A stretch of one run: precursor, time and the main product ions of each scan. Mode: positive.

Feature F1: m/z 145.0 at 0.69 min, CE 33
126.9 100
98.8 9
96.8 9
85.0 8
145.0 5
117.0 5
108.9 4
72.9 3
97.9 3
68.9 2
70.9 2
84.4 2

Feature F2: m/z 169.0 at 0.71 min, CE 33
77.8 100
152.0 92
74.0 33
151.0 18
123.0 16
141.0 9
121.9 9
134.0 8
150.1 7
55.9 6
102.0 3
76.9 2

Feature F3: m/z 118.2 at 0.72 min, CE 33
117.9 100
99.9 83
101.0 11
86.9 6

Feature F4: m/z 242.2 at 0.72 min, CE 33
79.9 100

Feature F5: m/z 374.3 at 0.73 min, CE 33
339.2 100
338.3 36
170.2 8
357.2 6
356.3 5

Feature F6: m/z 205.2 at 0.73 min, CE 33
187.0 100
170.1 40
186.1 23
160.1 14
169.3 8
187.9 7
149.0 3

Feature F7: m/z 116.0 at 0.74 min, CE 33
115.9 100
69.9 38
96.9 1

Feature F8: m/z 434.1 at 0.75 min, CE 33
417.0 100
254.9 57
416.4 15

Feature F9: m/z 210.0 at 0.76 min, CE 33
192.9 100

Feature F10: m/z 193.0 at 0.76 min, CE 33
146.9 100
157.0 84
174.9 14
164.9 7
139.0 5
174.3 4
128.9 4
164.1 2

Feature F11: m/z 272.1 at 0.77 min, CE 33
255.0 100

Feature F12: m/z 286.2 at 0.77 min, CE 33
124.0 100
251.0 5
269.1 2

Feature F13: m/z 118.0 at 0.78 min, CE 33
101.0 100
117.9 60
100.0 14

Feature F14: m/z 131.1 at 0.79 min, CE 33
113.9 100
131.0 19

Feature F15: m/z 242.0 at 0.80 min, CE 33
224.0 100
224.9 32
206.8 20
188.9 20
223.4 10

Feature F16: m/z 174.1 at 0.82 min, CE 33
127.9 100
83.9 20
129.0 14
111.8 11
174.0 7
156.9 5
69.9 4
156.0 4

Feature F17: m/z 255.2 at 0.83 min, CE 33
122.8 100

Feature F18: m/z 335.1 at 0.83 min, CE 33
122.9 100

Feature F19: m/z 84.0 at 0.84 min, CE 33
83.9 100

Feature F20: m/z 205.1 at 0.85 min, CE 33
187.1 100
169.9 37
186.1 37
188.0 9
169.0 8
149.0 6
158.1 3
160.2 3

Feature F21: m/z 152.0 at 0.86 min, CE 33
134.9 100
122.9 31
132.9 6
123.9 5
152.2 4
89.0 2

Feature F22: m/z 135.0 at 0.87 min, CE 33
88.8 100
106.6 37
116.9 12
135.0 5
115.9 3

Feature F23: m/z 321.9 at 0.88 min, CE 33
277.9 100

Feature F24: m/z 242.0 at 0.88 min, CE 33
224.1 100
224.9 21
206.7 14
189.0 13

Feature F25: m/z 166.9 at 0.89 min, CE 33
121.0 100
149.0 72
138.9 41
119.9 38
148.0 33
150.1 17
138.0 14
129.8 9
167.1 8
116.0 8
123.2 8
130.9 5
102.0 4
100.9 4
147.0 4
128.9 4
136.0 3
74.7 3

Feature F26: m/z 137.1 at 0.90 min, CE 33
136.0 100
136.9 9

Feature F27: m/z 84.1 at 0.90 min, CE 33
83.9 100

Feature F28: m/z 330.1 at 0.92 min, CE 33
295.1 100
259.1 28
294.5 12
312.7 12
276.9 8
241.0 4
162.9 3
216.9 3

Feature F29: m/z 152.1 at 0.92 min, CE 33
152.1 100
134.9 87
123.0 40
124.0 8
133.9 8
132.9 7
109.1 5
110.0 4
107.1 3
136.0 3
106.1 3

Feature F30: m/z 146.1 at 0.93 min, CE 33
145.9 100
128.1 54
87.0 42
103.8 39
129.0 28
86.0 13
59.8 6
127.2 6
110.9 1

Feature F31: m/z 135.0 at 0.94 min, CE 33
88.8 100
135.0 87
106.9 36
116.9 16
115.9 12
106.1 5
88.0 5
117.9 2

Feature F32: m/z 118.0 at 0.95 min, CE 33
71.9 100
117.9 38

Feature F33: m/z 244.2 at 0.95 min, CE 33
112.0 100
83.9 6
215.2 4

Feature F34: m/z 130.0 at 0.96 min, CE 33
129.9 100
84.9 13
111.9 6
110.9 4
83.9 1
83.0 1
73.9 1
66.9 1
101.0 1
86.1 1

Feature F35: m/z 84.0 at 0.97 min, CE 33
83.9 100
83.0 2

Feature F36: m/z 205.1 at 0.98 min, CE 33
187.0 100
186.0 40
170.0 27
169.2 8
149.1 7
187.9 7
109.1 2

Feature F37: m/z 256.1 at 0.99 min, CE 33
124.0 100

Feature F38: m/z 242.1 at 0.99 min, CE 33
224.8 100

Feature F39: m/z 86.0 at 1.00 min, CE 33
85.8 100
67.0 1

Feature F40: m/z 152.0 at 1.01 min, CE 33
123.0 100
134.9 33
132.9 28
124.1 19
133.9 19
152.1 17
122.0 16
107.0 7
88.9 6
109.0 4
105.1 3
131.9 2

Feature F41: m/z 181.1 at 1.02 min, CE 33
134.0 100
133.0 63
162.9 35
135.0 24
162.2 10
163.9 5
132.0 4
145.1 4
161.2 3

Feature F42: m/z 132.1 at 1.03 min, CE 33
132.0 100
86.9 5
114.0 4
69.0 4
85.9 1
113.0 1
114.9 1

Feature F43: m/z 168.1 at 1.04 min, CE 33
149.9 100

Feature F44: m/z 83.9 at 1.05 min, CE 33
83.9 100
83.1 3

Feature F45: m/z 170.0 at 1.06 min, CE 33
123.9 100
153.0 27

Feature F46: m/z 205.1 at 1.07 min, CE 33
187.0 100
186.0 37
170.0 28
149.0 9
169.0 7
188.1 6

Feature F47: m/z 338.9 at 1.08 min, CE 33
170.0 100
123.9 7
153.1 5

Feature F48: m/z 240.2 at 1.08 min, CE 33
197.1 100
211.1 32
198.1 13
212.2 5
223.1 4

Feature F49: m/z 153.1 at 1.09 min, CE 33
136.0 100
124.9 48
106.9 36
135.1 8
153.0 5
126.0 3
133.0 3
124.0 2

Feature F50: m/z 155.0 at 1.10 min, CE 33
137.0 100
137.9 83
108.0 31
109.0 25
136.2 11
106.9 9

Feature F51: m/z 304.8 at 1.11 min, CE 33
153.0 100
136.1 7

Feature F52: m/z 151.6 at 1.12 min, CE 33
152.0 100
123.1 33
123.9 12
133.9 9
132.7 8
134.9 8
68.0 6
106.9 6
120.1 6
104.0 5
107.8 2
100.9 2
62.6 2
83.1 2
132.1 1
110.1 1

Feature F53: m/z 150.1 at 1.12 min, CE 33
133.0 100
132.1 33
103.8 32
150.0 5
123.1 4
105.9 4
131.1 3

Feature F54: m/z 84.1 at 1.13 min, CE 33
83.9 100

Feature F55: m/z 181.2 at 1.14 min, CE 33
133.9 100
133.0 62
163.1 28
135.0 25
149.1 17
162.2 10
132.0 5
164.1 4
148.1 3
161.0 3
144.9 2

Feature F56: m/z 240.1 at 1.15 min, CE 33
197.1 100
211.1 11
198.1 8
223.2 4
133.1 3

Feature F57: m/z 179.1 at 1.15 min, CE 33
148.1 100
122.0 9
149.1 9
130.0 5
162.0 5
150.0 3

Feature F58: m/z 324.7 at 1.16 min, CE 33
163.1 100
307.4 53
306.4 30
97.0 17
278.0 17
309.9 12
295.9 12
181.3 11
213.0 10
259.3 10
244.1 9
263.3 8
256.1 8
227.4 8
286.2 8
145.0 6
220.4 6
281.5 6

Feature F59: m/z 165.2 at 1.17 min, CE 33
133.0 100
106.8 40
106.0 22
132.1 18
121.0 11
131.1 10
85.0 7
134.1 5
84.0 5
120.0 2

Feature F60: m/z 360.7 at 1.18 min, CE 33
163.0 100
342.5 73
341.6 56
343.3 35
314.1 32
325.0 29
280.9 26
199.2 20
297.2 13
164.0 12
344.1 12
329.5 11
322.2 11
317.3 10
268.6 10
299.1 10
269.3 9
198.1 9

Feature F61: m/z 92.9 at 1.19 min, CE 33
93.0 100
83.0 4
69.6 4
75.0 3
64.0 1

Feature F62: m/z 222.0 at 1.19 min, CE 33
186.9 100
204.8 17
169.1 12
204.1 9
112.8 8
203.3 4
185.6 2

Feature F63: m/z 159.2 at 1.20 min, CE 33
159.0 100
117.9 3
132.1 1
144.1 1
142.1 1

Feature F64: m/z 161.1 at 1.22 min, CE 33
161.2 100
133.1 5
159.4 3
132.2 3
144.2 2
118.9 1
136.7 1
115.0 1
118.0 1
124.0 1
141.8 1

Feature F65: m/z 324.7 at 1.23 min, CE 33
291.9 100
163.1 26
307.3 24
306.4 23
305.7 12
278.0 6
288.6 5
309.8 4
279.1 4
280.1 4
99.9 4
304.7 4
192.3 3
287.9 3
289.2 3
281.2 3
301.7 3
296.2 3

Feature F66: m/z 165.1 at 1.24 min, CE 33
133.0 100
106.9 40
105.9 19
132.0 18
130.9 10
121.0 9
84.9 6
83.8 5
134.0 5
120.0 3
130.0 2

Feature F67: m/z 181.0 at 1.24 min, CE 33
134.0 100
133.1 60
163.1 29
135.0 20
149.0 11
162.1 9
132.0 6
164.1 3
160.9 3

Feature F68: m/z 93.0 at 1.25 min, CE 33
92.9 100
74.9 12
61.8 1
73.9 1

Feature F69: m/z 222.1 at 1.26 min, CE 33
186.9 100
204.8 19
204.1 14
169.0 11
112.9 10
203.2 6
207.0 3
165.1 3
190.0 2

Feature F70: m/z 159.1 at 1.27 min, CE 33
159.0 100
118.0 4
141.0 2
132.1 1
140.1 1
142.0 1
144.2 1
130.1 1
101.9 1

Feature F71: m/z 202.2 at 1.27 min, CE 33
101.9 100
146.0 10
62.0 7
103.1 2

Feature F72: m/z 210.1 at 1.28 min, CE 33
192.9 100
175.1 6
178.0 2

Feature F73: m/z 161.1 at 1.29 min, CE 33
161.1 100
144.1 7
159.5 3
143.1 2
117.9 2
107.0 2
119.0 1
146.1 1
130.1 1
133.1 1
142.1 1
132.1 1
129.0 1

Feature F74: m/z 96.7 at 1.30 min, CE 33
97.0 100
95.9 33

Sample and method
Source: Nicotiana tabacum
Material: leaf
Method: LC-MS positive ion mode, Thermo LTQ
Strain: White Burley
Data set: M-CMV infected Nicotiana tabacum
